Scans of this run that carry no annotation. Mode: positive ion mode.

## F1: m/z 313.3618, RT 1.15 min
TALL (>50%)	215.1416, 240.9593, 250.9910, 255.0848, 295.0981
MEDIUM (10-50%)	110.0216, 172.1078, 175.1778, 184.9906, 197.9306, 238.1467, 239.0221, 253.0020, 257.1658, 260.1158, 277.1425, 281.9593, 293.8391, 294.8007, 296.0255, 297.0752, 311.1473

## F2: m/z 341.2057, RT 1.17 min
TALL (>50%)	117.1348, 123.1582, 254.8371, 265.0339, 280.2075, 282.1526, 298.8969, 304.8969, 306.8968, 321.2365, 323.8051, 325.3307
MEDIUM (10-50%)	150.9593, 173.0844, 177.1109, 193.9751, 240.0218, 285.0537, 304.1156, 307.2158, 321.8367, 326.1469

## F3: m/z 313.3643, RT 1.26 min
TALL (>50%)	107.0716, 109.0983, 112.9641, 137.0257, 168.0684, 257.2256, 257.9280, 269.1393, 277.0219, 291.1400, 294.0641, 295.1032, 296.0621, 308.7405
MEDIUM (10-50%)	124.1469, 170.0217, 215.0841, 231.0529, 237.1459, 254.1784, 278.0664, 283.9907

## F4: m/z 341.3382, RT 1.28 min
TALL (>50%)	285.2841
MEDIUM (10-50%)	123.1468, 163.1710, 163.9904, 168.9906, 190.0844, 213.2095, 227.0011, 230.8340, 234.1159, 247.2665, 265.2565, 266.0847, 282.8660, 286.2092, 305.0160, 309.1100, 319.2720, 322.2882, 322.9439, 323.2973, 324.1149

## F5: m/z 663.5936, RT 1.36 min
TALL (>50%)	551.3036, 607.3022
MEDIUM (10-50%)	495.2345, 496.1827, 507.0845, 552.2406, 608.3143
SHORT (<10%)	253.0842, 476.8490, 497.2597, 519.0228, 553.5129, 555.6505, 572.8355, 574.1193, 601.8202, 615.9471, 617.6589, 626.3969, 629.5074, 629.9296, 643.7404

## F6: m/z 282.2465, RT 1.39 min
TALL (>50%)	247.1430, 265.2406
MEDIUM (10-50%)	109.1025, 111.0954, 114.1367, 121.0532, 123.0636, 135.0651, 148.8350, 149.0581, 163.1089, 183.0843, 191.0947, 240.2407, 248.0791, 248.2571, 258.9910, 263.1747
SHORT (<10%)	104.9594, 143.1468, 177.0844, 211.0593

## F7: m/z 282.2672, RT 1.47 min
TALL (>50%)	247.2061, 265.1653
MEDIUM (10-50%)	107.0939, 111.1375, 123.1526, 153.0843, 163.0903, 165.0528, 191.1407, 211.0845, 222.8990, 263.1258, 263.8770, 266.2126
SHORT (<10%)	135.0978, 137.0725, 149.0739, 171.1104, 212.2191, 217.2094, 219.2097, 227.1783

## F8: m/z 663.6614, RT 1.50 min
TALL (>50%)	551.2545, 552.2100, 607.2795
MEDIUM (10-50%)	495.1587, 496.3061, 608.3580
SHORT (<10%)	203.9596, 336.0749, 451.0530, 599.0564, 600.2007, 600.8342, 602.7100, 607.4775, 607.9308, 609.3982, 609.7747, 619.3559, 627.7191, 627.9432, 640.8655, 646.7596

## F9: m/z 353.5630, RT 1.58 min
TALL (>50%)	190.0531, 309.9219, 317.1029, 334.0888, 336.0788, 337.1277, 352.0530
MEDIUM (10-50%)	174.8841, 189.0842, 208.0219, 214.9744, 226.0900, 242.0954, 243.9585, 280.0215, 285.0219, 307.1371, 307.9969, 320.9279, 322.2138, 323.9412, 329.0219

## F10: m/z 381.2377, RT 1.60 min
TALL (>50%)	253.1977, 295.1306, 309.1034, 321.0537, 362.0859, 363.1411
MEDIUM (10-50%)	131.0757, 174.1463, 231.0844, 267.2407, 280.0552, 295.3304, 319.9265, 334.1233, 335.9595, 336.2488, 355.8345, 357.8681, 361.3036, 379.0227, 379.4601, 379.7169

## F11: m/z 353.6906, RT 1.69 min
TALL (>50%)	308.0335, 316.9594, 333.3969, 334.2425
MEDIUM (10-50%)	148.9594, 157.9906, 164.8968, 214.8755, 216.9592, 227.1780, 263.2726, 267.0525, 273.8869, 284.9213, 288.8667, 309.1430, 315.2092, 335.0923, 336.0362, 337.2522, 342.1466, 346.7837

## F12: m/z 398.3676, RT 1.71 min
TALL (>50%)	185.0583, 243.8630, 272.9597, 307.8975, 327.9594, 335.1822, 336.0294, 351.2455, 364.2407, 368.2275, 376.8479, 378.9766, 379.2227
MEDIUM (10-50%)	188.9719, 233.0530, 301.2406, 312.8344, 325.1689, 327.1974, 366.1157, 368.7408, 392.9327

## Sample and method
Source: Fungi
Mass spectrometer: amaZon X
Preparation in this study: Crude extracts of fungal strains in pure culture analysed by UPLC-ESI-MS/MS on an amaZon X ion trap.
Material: crude extract of pure fungal culture
Setting: root endosphere isolate
Method: UPLC-ESI-MS/MS, amaZon X
Title: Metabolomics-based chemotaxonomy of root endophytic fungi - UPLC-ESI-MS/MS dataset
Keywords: Endophytes, Fungi
MassIVE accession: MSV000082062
